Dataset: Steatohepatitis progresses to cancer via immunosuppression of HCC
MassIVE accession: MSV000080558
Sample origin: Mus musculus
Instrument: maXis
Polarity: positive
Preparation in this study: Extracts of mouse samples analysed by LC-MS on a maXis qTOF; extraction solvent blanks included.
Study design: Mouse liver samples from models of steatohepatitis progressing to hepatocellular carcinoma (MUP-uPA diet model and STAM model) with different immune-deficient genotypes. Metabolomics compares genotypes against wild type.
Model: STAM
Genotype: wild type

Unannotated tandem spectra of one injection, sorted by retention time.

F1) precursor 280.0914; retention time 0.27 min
<masses>84.0859 96.9212 98.9200 104.1078 112.1057 129.1017 134.0184 146.1700 150.9886 154.8815 162.0540 164.0309 165.9656 165.9833 180.8997 192.0281 192.1179 204.0012 207.0155 207.0424 207.9977 214.0080 220.0627 221.0176 221.0703 222.0185 222.8621 222.9801 225.1115 239.0529 243.1326 245.9503 278.1927 280.0899</masses>
<heights>0.070 0.121 0.183 0.380 0.048 0.052 0.032 0.066 0.026 0.038 0.032 0.058 0.032 0.050 0.032 0.046 0.042 0.056 0.040 0.044 0.036 0.081 0.032 0.831 0.066 0.149 0.026 0.064 0.054 0.028 0.052 0.093 0.032 1.000</heights>

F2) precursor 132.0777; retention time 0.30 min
<masses>86.0985 87.1020 90.0563 132.0773</masses>
<heights>1.000 0.033 0.092 0.596</heights>

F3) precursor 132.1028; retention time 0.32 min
<masses>86.0985 87.1022 132.1027</masses>
<heights>1.000 0.031 0.976</heights>

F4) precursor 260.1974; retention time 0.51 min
<masses>84.0828 85.0502 86.0981 114.0887 117.0565 124.0183 127.0570 129.1059 130.0538 132.1033 137.0419 147.0776 152.9871 159.0282 161.0678 174.9897 214.0755 216.1189 233.0892 243.1901 250.1665 251.1540 260.1955</masses>
<heights>0.245 0.079 0.327 0.058 0.104 0.112 0.065 0.068 0.086 0.518 0.083 0.101 0.083 0.112 0.061 0.094 0.043 0.151 0.065 0.065 0.104 0.115 1.000</heights>

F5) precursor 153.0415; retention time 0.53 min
<masses>82.0307 91.0553 110.0406 134.9307 134.9884 135.0617 135.0827 136.0166 137.0500 153.0400</masses>
<heights>0.059 0.029 0.083 0.030 0.022 0.033 0.041 0.081 0.021 1.000</heights>

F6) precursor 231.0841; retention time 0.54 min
<masses>86.0979 114.9668 115.0750 120.0851 132.1025 133.1079 134.9965 141.9759 152.0726 154.0572 156.9702 158.0158 159.0881 173.0932 175.1185 184.1302 185.0580 190.0796 199.0734 200.1228 204.0332 205.0152 206.1049 207.0145 213.1249 213.1894 214.1032 214.9315 215.1415 216.1077 217.9823 231.0828</masses>
<heights>0.339 0.060 0.067 0.072 0.193 0.072 0.046 0.063 0.039 0.037 0.056 0.053 0.072 0.086 0.058 0.044 0.056 0.072 0.039 0.072 0.037 0.044 0.091 0.039 0.128 0.058 0.095 0.065 0.053 0.063 0.053 1.000</heights>

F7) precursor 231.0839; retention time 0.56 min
<masses>83.0702 86.0990 98.9699 109.0299 113.9374 114.0560 124.8864 132.1009 141.9674 144.9819 147.9528 158.0023 161.0963 169.9940 177.1349 180.9822 185.9865 188.0984 207.0180 208.9800 213.0522 213.0881 213.1280 213.1611 215.1037 215.1389 223.1194 225.0273 231.0829</masses>
<heights>0.087 0.483 0.074 0.096 0.071 0.090 0.065 0.235 0.056 0.068 0.065 0.040 0.111 0.065 0.087 0.071 0.065 0.065 0.081 0.105 0.071 0.090 0.056 0.093 0.074 0.155 0.056 0.065 1.000</heights>

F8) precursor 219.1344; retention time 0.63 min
<masses>84.0827 86.0977 100.9928 112.0908 114.0588 118.0871 125.9890 128.1046 131.0154 132.1037 143.9987 147.9958 150.0604 151.0237 161.9964 166.9838 167.0016 173.1247 174.1234 177.0113 185.0817 186.0847 201.1274 206.1004 208.9956 219.1308</masses>
<heights>0.064 0.046 0.074 0.081 0.069 0.064 0.056 0.066 0.074 0.066 0.053 0.064 0.046 0.059 0.061 0.074 0.071 0.132 0.094 0.061 0.053 0.064 0.079 0.079 0.046 1.000</heights>

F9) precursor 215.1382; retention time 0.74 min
<masses>100.0762 116.0720 118.0885 122.1044 123.0952 129.1018 147.9935 154.0615 156.0614 157.0532 168.0653 169.0552 174.9718 174.9950 181.0341 186.9628 190.9830 193.1098 196.0957 196.9921 197.0565 197.0930 198.1120 200.1231 201.1330 209.9846 211.0187 215.1380</masses>
<heights>0.081 0.196 0.104 0.069 0.058 0.100 0.104 0.069 0.081 0.138 0.096 0.096 0.092 0.073 0.088 0.096 0.085 0.123 0.104 0.100 0.081 0.115 0.088 0.077 0.127 0.069 0.112 1.000</heights>

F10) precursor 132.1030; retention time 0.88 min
<masses>84.9610 85.0123 86.0986 87.0985 92.9500 99.0260 103.0564 106.0070 132.1022</masses>
<heights>0.106 0.095 0.917 0.160 0.084 0.156 0.327 0.103 1.000</heights>

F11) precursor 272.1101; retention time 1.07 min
<masses>115.0397 116.0747 121.0562 127.0770 143.0808 145.1050 158.1421 166.0858 174.9927 176.0013 197.0721 201.0039 202.0048 205.9425 210.9785 228.9374 231.8157 242.8811 248.0407 251.9949 252.1243 253.1223 255.0928 262.1224 264.1492 265.0599 270.0916 272.1092</masses>
<heights>0.067 0.050 0.082 0.055 0.057 0.060 0.047 0.074 0.067 0.062 0.032 0.047 0.040 0.102 0.052 0.040 0.027 0.045 0.052 0.037 0.045 0.156 0.052 0.067 0.084 0.074 0.065 1.000</heights>

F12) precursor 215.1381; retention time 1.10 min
<masses>86.0982 100.0762 116.0720 127.0859 130.0990 144.9991 149.9613 150.9394 150.9724 153.1697 154.1205 162.0048 169.1320 170.0704 170.1352 173.9636 174.9937 175.1142 186.1220 187.1382 190.0920 191.9695 193.1373 197.1304 198.1105 200.1311 204.9779 207.2098 209.9713</masses>
<heights>0.966 0.932 0.865 0.542 0.627 0.560 0.458 0.475 0.305 0.356 0.322 0.305 0.390 0.576 0.356 0.373 0.390 0.407 1.000 0.441 0.441 0.356 0.475 0.593 0.373 0.373 0.475 0.356 0.373</heights>

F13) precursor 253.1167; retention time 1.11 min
<masses>95.0855 105.0679 108.9986 117.0597 120.0243 120.0824 121.0614 122.0733 123.0463 129.1099 130.0894 131.9760 136.0607 137.0454 138.0484 140.0763 151.9974 155.0829 163.0656 165.0531 166.9872 178.0673 182.0790 183.0737 195.1155 208.1101 220.9918 253.1170</masses>
<heights>0.066 0.097 0.091 0.084 0.072 0.334 0.091 0.038 0.056 0.066 0.072 0.072 0.856 1.000 0.062 0.072 0.094 0.081 0.100 0.072 0.081 0.059 0.181 0.075 0.081 0.075 0.062 0.228</heights>

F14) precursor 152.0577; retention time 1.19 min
<masses>124.9981 130.0829 133.0009 135.0289 152.0573</masses>
<heights>0.093 0.117 0.109 0.105 1.000</heights>

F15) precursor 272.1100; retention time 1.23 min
<masses>84.0889 100.0759 117.0767 126.9734 127.0846 129.1017 134.1347 148.0008 159.0294 170.9973 173.0868 186.1311 188.9211 203.1365 210.9418 211.1069 214.9814 215.0961 215.1410 216.9673 227.0144 232.9422 242.9998 243.0242 253.1270 255.1337 255.1833 263.0915 266.0323 267.0151 272.1086</masses>
<heights>0.076 0.073 0.046 0.060 0.048 0.027 0.089 0.064 0.151 0.094 0.128 0.089 0.073 0.053 0.064 0.085 0.043 0.055 0.060 0.062 0.073 0.041 0.055 0.050 0.057 0.030 0.025 0.080 0.053 0.046 1.000</heights>

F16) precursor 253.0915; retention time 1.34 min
<masses>110.0598 118.0580 120.0788 123.0561 125.0329 132.0781 136.0650 137.0473 138.0513 144.9563 168.0272 177.0057 193.0961 206.0664 212.0078 231.0127 234.0760 234.9518 236.1354</masses>
<heights>0.054 0.069 0.090 0.066 0.054 0.078 0.104 1.000 0.093 0.036 0.110 0.078 0.072 0.051 0.066 0.093 0.143 0.060 0.128</heights>

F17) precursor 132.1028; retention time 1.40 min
<masses>84.9644 86.0979 103.0572 104.0696 120.9150 132.1040</masses>
<heights>0.080 1.000 0.126 0.105 0.037 0.674</heights>

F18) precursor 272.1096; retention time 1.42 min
<masses>83.0230 120.0824 151.0491 159.0220 163.0779 168.9272 181.0824 185.1265 186.9866 210.9419 217.0730 228.9834 243.0257 244.0475 245.0291 248.9021 254.1589 259.1433 267.2672 269.9526 272.1083</masses>
<heights>0.063 0.071 0.087 0.153 0.074 0.046 0.068 0.109 0.052 0.063 0.074 0.063 0.093 0.085 0.049 0.046 0.096 0.068 0.063 0.068 1.000</heights>

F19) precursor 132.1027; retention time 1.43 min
<masses>84.0172 86.0978 110.0265 115.9614 118.9675 120.9788 132.1025</masses>
<heights>0.161 1.000 0.105 0.082 0.066 0.066 0.839</heights>

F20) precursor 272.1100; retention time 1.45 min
<masses>86.0954 98.9818 101.0779 109.1018 128.0740 155.0839 159.0772 173.1218 189.0083 192.0611 199.1070 201.0052 210.1373 217.0837 227.0742 227.1428 230.1233 246.0379 250.0175 270.1421 272.1083</masses>
<heights>0.068 0.071 0.123 0.065 0.068 0.086 0.102 0.077 0.055 0.049 0.068 0.065 0.068 0.074 0.077 0.046 0.157 0.071 0.055 0.055 1.000</heights>

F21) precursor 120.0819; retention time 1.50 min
<masses>103.0557 120.0808</masses>
<heights>0.102 1.000</heights>

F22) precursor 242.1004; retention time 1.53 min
<masses>84.0466 117.0524 118.9472 120.0463 120.0775 127.0526 128.0842 132.1071 141.1066 151.0958 151.1244 152.9993 155.9772 163.9669 173.1347 176.9741 178.9709 179.0928 185.0918 187.0351 190.8788 191.0749 194.0714 194.1243 195.0713 201.0169 214.9442 220.0443 226.1172 228.0861 231.1340 232.1191 242.0975</masses>
<heights>0.177 0.203 0.118 0.101 0.139 1.000 0.105 0.076 0.101 0.097 0.097 0.093 0.236 0.084 0.089 0.101 0.072 0.076 0.059 0.139 0.068 0.156 0.105 0.097 0.068 0.068 0.072 0.105 0.169 0.110 0.105 0.122 0.705</heights>

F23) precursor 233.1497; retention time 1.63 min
<masses>84.0794 85.0300 86.0992 101.0727 129.1059 130.0662 130.0883 132.1049 136.0758 144.1085 147.1102 167.0787 170.0116 173.0790 175.1164 177.0107 177.9855 186.9381 187.1466 188.0298 192.9815 197.0958 198.0910 205.0267 215.1435 220.0747 220.1352 231.0303 233.1478</masses>
<heights>0.051 0.067 0.301 0.049 0.048 0.061 0.072 0.143 0.075 0.053 0.038 0.029 0.040 0.032 0.057 0.030 0.056 0.040 0.162 0.033 0.030 0.033 0.062 0.057 0.072 0.040 0.062 0.030 1.000</heights>

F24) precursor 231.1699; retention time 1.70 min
<masses>84.0840 86.0986 87.1017 129.1028 147.1163 185.1629 222.1220 231.1691</masses>
<heights>0.033 1.000 0.037 0.055 0.034 0.031 0.040 0.754</heights>

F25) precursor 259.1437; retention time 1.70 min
<masses>84.0455 84.0828 86.0970 104.0544 110.0720 127.0884 130.0670 130.0860 131.0898 132.1041 133.0330 141.0985 143.1178 147.1116 169.0954 172.0966 173.0943 173.1301 175.0914 175.1248 182.0352 197.1277 203.0841 204.1303 214.1385 223.1208 226.1546 229.1014 235.1474 242.1545 242.7992 243.1341 244.1169 244.1647 245.1684 259.1425</masses>
<heights>0.280 0.366 0.743 0.257 0.138 0.405 0.158 0.219 0.158 0.653 0.119 0.138 0.338 0.708 0.164 0.119 0.122 0.164 0.521 0.167 0.113 0.158 0.154 0.177 0.129 0.113 0.203 0.125 0.334 0.219 0.132 0.501 0.141 1.000 0.389 0.501</heights>

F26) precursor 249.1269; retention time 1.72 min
<masses>80.0520 84.0828 86.0984 104.0531 110.0733 114.0590 116.0707 118.0696 128.0058 130.0117 130.0859 133.0356 135.0472 142.0340 144.1201 147.1150 150.0586 158.0950 175.1122 177.0148 201.1270 202.1296 203.7647 204.0919 207.0825 215.1436 221.1369 223.1034 225.0585 228.9545 230.1487 231.0672 232.1518 239.1484 249.1250</masses>
<heights>0.176 0.524 0.322 0.639 0.256 0.128 0.326 0.145 0.128 0.203 0.273 0.163 0.137 0.145 0.123 0.229 0.908 0.176 0.242 0.141 0.335 0.295 0.181 0.339 0.141 0.137 0.123 0.198 0.132 0.137 0.163 0.123 0.145 0.516 1.000</heights>

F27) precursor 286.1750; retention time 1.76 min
<masses>84.0830 85.0870 86.0994 110.0747 112.1151 116.0752 117.0774 127.0496 129.1047 140.0723 141.1002 151.1462 169.0998 173.0932 175.1201 182.1586 184.1150 187.0350 189.0845 189.1150 215.1367 216.1445 217.1320 220.0997 226.0863 236.1413 238.0587 242.1262 253.0831 266.1381 268.9785 271.1116 275.7714 276.1565 284.1525 286.1727</masses>
<heights>0.180 0.094 0.215 0.171 0.110 0.199 0.094 0.097 0.196 0.105 0.251 0.086 0.365 0.146 0.122 0.083 0.083 0.086 0.088 0.144 0.343 0.113 0.083 0.091 0.080 0.122 0.080 0.080 0.088 0.296 0.091 0.083 0.116 0.088 0.094 1.000</heights>

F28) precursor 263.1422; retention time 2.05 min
<masses>84.0490 84.0826 85.0865 86.0985 87.1044 103.0618 114.0561 116.0769 120.0803 130.0827 131.1059 133.0786 136.0775 146.0301 148.1144 150.0587 151.0923 156.1103 157.1266 185.1293 211.0004 212.0813 232.8442 233.0534 235.1580 242.1548 244.1583 245.0953 245.8065 246.1695 253.1588 255.7976 257.1600 258.0218 260.1410 263.1406</masses>
<heights>0.109 0.289 0.183 0.836 0.122 0.132 0.109 0.113 0.373 0.119 0.103 0.113 0.550 0.122 0.129 0.199 0.113 0.132 0.122 0.167 0.122 0.119 0.119 0.125 0.193 0.103 0.190 0.199 0.103 0.254 0.370 0.109 0.119 0.116 0.106 1.000</heights>

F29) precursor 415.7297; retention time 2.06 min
<masses>143.1188 144.1217 171.1141 175.1187 233.1288 261.1214 330.6781 331.1779 331.6777 383.2029 400.2285 401.2308 413.2214</masses>
<heights>0.177 0.035 0.203 0.042 0.078 0.041 1.000 0.284 0.058 0.059 0.143 0.047 0.036</heights>

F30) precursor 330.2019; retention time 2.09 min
<masses>84.0467 86.0992 104.0510 116.0720 129.1046 130.0665 136.0397 136.0770 147.1137 171.1152 173.0908 201.0868 203.0816 213.1195 213.1595 214.1244 215.1359 217.1251 227.1824 229.1525 233.1284 238.9832 244.1677 272.1813 280.1387 281.9966 312.1853 313.1843 315.1667 321.1596 328.0068 328.0398 328.1878 328.2262 328.6935 330.2013</masses>
<heights>0.170 0.626 0.193 0.287 0.394 0.138 0.161 0.284 0.213 0.210 0.135 0.213 0.224 0.218 0.129 0.218 0.302 0.310 0.132 0.325 0.149 0.149 0.158 0.149 0.138 0.201 0.244 0.167 0.141 0.187 0.141 0.175 0.354 0.193 0.147 1.000</heights>

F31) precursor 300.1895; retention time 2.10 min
<masses>84.0831 86.0983 95.0469 106.0543 112.0854 116.0723 126.0521 127.0859 130.0891 137.0481 141.0643 142.1214 143.1196 147.1135 152.0840 158.1023 158.1192 163.0379 165.0376 169.0948 176.1088 187.1049 188.0709 199.1815 205.0919 209.0689 221.1254 229.1530 230.1529 239.1112 241.1084 253.0431 257.1062 267.1417 292.1577 300.1871</masses>
<heights>0.164 0.752 0.074 0.074 0.120 0.152 0.074 0.076 0.123 0.103 0.184 0.100 0.076 0.130 0.078 0.091 0.078 0.206 0.081 0.196 0.074 0.118 0.074 0.098 0.135 0.150 0.083 0.309 0.142 0.076 0.093 0.078 0.081 0.091 0.098 1.000</heights>

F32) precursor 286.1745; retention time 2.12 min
<masses>81.9384 84.0843 86.0979 110.0713 116.0722 120.0880 127.0893 128.0760 128.0898 139.0827 143.1145 147.1120 154.1542 155.0810 156.0796 171.1125 172.1190 173.0670 174.1253 174.2240 175.1243 178.0524 235.1175 240.1683 253.0962 257.1219 262.1470 269.1554 270.0976 271.1278 284.0416 284.2058 286.1735</masses>
<heights>0.183 0.265 0.361 0.217 0.726 0.161 0.539 0.139 0.239 0.143 0.156 0.326 0.139 0.609 0.174 0.161 0.148 0.156 0.152 0.161 0.356 0.143 0.161 0.209 0.209 0.143 0.226 0.209 0.156 0.135 0.135 0.165 1.000</heights>

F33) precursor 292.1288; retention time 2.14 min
<masses>84.0479 84.0819 86.0980 110.0722 114.0883 115.0559 119.0492 120.0788 129.1013 130.0605 130.0857 130.9476 132.0800 132.1039 136.0772 137.0788 144.0491 144.0806 146.0595 166.0868 168.0672 168.1163 176.1241 186.1075 187.0816 188.0706 189.0703 205.0985 206.1012 218.0965 221.1499 246.1227 258.1156 278.1236 288.2072 292.1281</masses>
<heights>0.082 0.166 0.285 0.142 0.058 0.056 0.136 0.110 0.165 0.120 0.075 0.056 0.069 0.055 0.864 0.088 0.053 0.065 0.275 0.111 0.065 0.053 0.051 0.051 0.061 0.670 0.064 0.270 0.068 0.052 0.051 0.104 0.058 0.059 0.052 1.000</heights>

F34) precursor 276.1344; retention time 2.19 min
<masses>86.0993 110.0717 116.0723 116.1105 130.0655 132.0816 144.0809 146.0611 158.0835 159.0904 170.0610 176.0937 188.0715 189.0725 205.0971 206.0987 230.1296 235.1237 258.1258 276.1336</masses>
<heights>0.105 0.131 0.041 0.038 0.052 0.043 0.057 0.147 0.040 0.089 0.110 0.028 0.820 0.109 0.914 0.093 0.078 0.073 0.059 1.000</heights>

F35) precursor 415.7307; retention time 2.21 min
<masses>136.0760 143.1182 171.1129 175.1205 226.1185 233.1287 261.1221 286.1476 330.6774 331.1778 331.6808 383.2055 400.2296 401.2344</masses>
<heights>0.113 0.212 0.165 0.071 0.053 0.134 0.043 0.039 1.000 0.287 0.087 0.070 0.261 0.047</heights>

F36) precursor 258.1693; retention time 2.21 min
<masses>84.0419 84.0835 85.0391 86.0990 87.0549 99.0952 112.0895 116.0737 126.0167 126.0875 129.1023 130.0859 140.1094 141.1078 158.0941 166.0820 169.0973 175.1200 176.1175 182.1368 200.1389 210.1096 218.1546 220.1382 228.1390 229.1198 229.1515 234.1712 237.1595 239.0576 241.1422 242.1441 244.1526 249.1606 252.8069 258.1719</masses>
<heights>0.083 0.068 0.073 0.259 0.056 0.071 0.120 0.059 0.054 0.051 0.084 0.110 0.068 0.105 0.078 0.062 0.091 0.438 0.054 0.052 0.245 0.062 0.071 0.363 0.106 0.064 0.061 0.057 0.144 0.056 1.000 0.059 0.056 0.103 0.066 0.242</heights>

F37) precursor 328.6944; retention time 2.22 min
<masses>84.0833 86.0985 97.0277 104.0547 116.0723 121.0681 129.1012 130.0700 130.0881 141.1041 147.1186 157.0986 160.1430 175.0859 187.1436 197.1241 198.1366 199.0799 199.1097 203.0859 211.1459 212.1031 215.1374 225.1284 226.1570 229.1563 230.1597 238.1141 244.1680 254.1593 309.0186 310.1907 313.1297 314.2057 326.6782</masses>
<heights>0.361 0.835 0.253 0.727 1.000 0.169 0.382 0.249 0.261 0.165 0.165 0.253 0.169 0.221 0.502 0.189 0.177 0.193 0.253 0.594 0.317 0.161 0.193 0.173 0.209 0.691 0.253 0.169 0.325 0.185 0.357 0.217 0.213 0.249 0.177</heights>

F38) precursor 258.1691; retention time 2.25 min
<masses>86.0988 87.0540 104.0557 109.9980 110.0224 113.1090 117.0611 118.0646 121.0705 129.1041 134.1011 141.1040 155.1166 156.1082 158.0923 166.0594 166.0893 171.1150 175.1190 176.1173 183.0157 183.1512 187.1029 196.0557 200.1322 201.1435 220.1363 221.1430 223.0464 227.1312 228.0780 235.0611 241.0947 241.1425 248.1410 250.1601</masses>
<heights>0.277 0.142 0.088 0.081 0.191 0.078 0.078 0.118 0.071 0.096 0.078 0.169 0.081 0.071 0.093 0.093 0.130 0.118 0.743 0.081 0.074 0.223 0.115 0.078 0.130 0.309 0.363 0.078 0.093 0.076 0.069 0.071 0.076 1.000 0.098 0.100</heights>

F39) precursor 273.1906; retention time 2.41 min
<masses>84.0851 86.0978 102.0640 116.0686 120.0802 125.0699 129.1010 130.0924 131.9688 135.0817 147.1144 159.0964 160.1104 166.0773 167.1584 168.1398 171.1154 173.1311 174.1268 174.7992 181.1463 185.1695 190.1180 195.0451 201.1218 214.1403 215.1109 215.1501 219.1268 219.1514 229.1214 230.7495 233.8773 234.0829 246.0871 273.1912</masses>
<heights>0.053 0.134 0.046 0.056 0.101 0.069 0.086 0.043 0.068 0.045 0.084 0.048 0.212 0.043 0.049 0.239 0.059 0.195 0.058 0.048 0.055 0.048 0.052 0.048 0.091 0.274 0.105 0.094 0.045 0.055 0.068 0.049 0.063 0.071 0.046 1.000</heights>

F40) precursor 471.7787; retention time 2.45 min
<masses>86.0985 129.1035 150.0910 169.1337 185.1649 197.1276 198.1174 212.1284 213.1549 216.1228 226.1188 234.1375 263.1762 275.1717 291.1678 293.1873 311.1989 321.1787 329.2104 337.1844 339.1896 356.6968 357.1960 365.7021 366.2048 372.2238 373.2263 429.7585 430.2576 444.7646 445.2638 453.7674 454.2705 462.7761 463.2784 471.7784</masses>
<heights>0.125 0.113 0.077 0.119 0.122 0.105 0.152 0.233 0.123 0.270 0.206 0.088 0.152 0.094 0.125 0.092 0.290 0.087 0.097 0.133 0.093 0.124 0.094 0.288 0.122 0.516 0.091 0.747 0.243 0.150 0.090 1.000 0.453 0.713 0.181 0.279</heights>
